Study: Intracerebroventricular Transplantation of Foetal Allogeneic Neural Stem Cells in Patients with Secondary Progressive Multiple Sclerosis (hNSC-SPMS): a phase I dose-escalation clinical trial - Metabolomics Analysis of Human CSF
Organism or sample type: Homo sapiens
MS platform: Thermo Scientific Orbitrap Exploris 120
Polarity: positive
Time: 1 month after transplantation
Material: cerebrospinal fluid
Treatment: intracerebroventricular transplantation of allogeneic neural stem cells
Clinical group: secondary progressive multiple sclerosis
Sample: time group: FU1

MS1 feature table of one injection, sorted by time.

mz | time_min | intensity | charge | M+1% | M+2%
821.5894 | 3.77 | 1.7e5 | 2 | 76 | -
795.2037 | 3.77 | 1.7e5 | 1 | 67 | 58
797.0843 | 3.77 | 1.6e5 | 2 | 105 | -
898.5557 | 3.77 | 1.6e5 | 1 | 39 | -
766.0613 | 3.77 | 1.5e5 | - | - | -
293.2087 | 3.77 | 1.4e5 | - | - | -
942.5422 | 3.77 | 1.2e5 | 1 | 70 | -
766.5363 | 3.77 | 1.2e5 | - | - | -
941.5314 | 3.77 | 1.0e5 | - | - | -
150.1277 | 3.77 | 1.0e5 | - | - | -
931.0437 | 3.77 | 1.0e5 | - | - | -
829.5640 | 3.77 | 9.7e4 | - | - | -
767.5421 | 3.77 | 9.6e4 | - | - | -
895.0346 | 3.77 | 9.4e4 | 2 | 150 | -
585.2712 | 3.77 | 9.3e4 | - | - | -
917.0275 | 3.77 | 9.0e4 | - | - | -
786.0642 | 3.77 | 8.9e4 | - | - | -
908.5479 | 3.77 | 8.4e4 | 2 | 94 | -
792.2473 | 3.77 | 8.0e4 | - | - | -
902.5840 | 3.77 | 7.9e4 | - | - | -
307.1879 | 3.77 | 7.7e4 | - | - | -
321.2400 | 3.77 | 7.2e4 | - | - | -
832.0771 | 3.77 | 6.9e4 | - | - | -
127.0867 | 3.77 | 6.2e4 | - | - | -
353.2663 | 3.77 | 5.8e4 | - | - | -
541.1212 | 3.77 | 5.8e4 | - | - | -
184.0733 | 3.77 | 5.7e4 | - | - | -
853.5671 | 3.77 | 5.3e4 | - | - | -
781.0536 | 3.78 | 9.3e5 | - | - | -
830.5681 | 3.78 | 5.7e5 | 1 | 52 | -
876.5709 | 3.78 | 5.1e5 | 1 | 52 | 20
707.1697 | 3.78 | 3.5e5 | 1 | 60 | 39
900.5712 | 3.78 | 2.6e5 | 1 | 56 | -
488.8727 | 3.78 | 1.8e5 | - | - | -
767.0688 | 3.78 | 1.5e5 | - | - | -
83.0605 | 3.78 | 1.3e5 | - | - | -
141.1023 | 3.78 | 1.3e5 | - | - | -
814.5728 | 3.78 | 1.2e5 | - | - | -
764.5567 | 3.78 | 1.1e5 | 2 | 99 | -
918.0355 | 3.78 | 9.5e4 | 2 | 130 | -
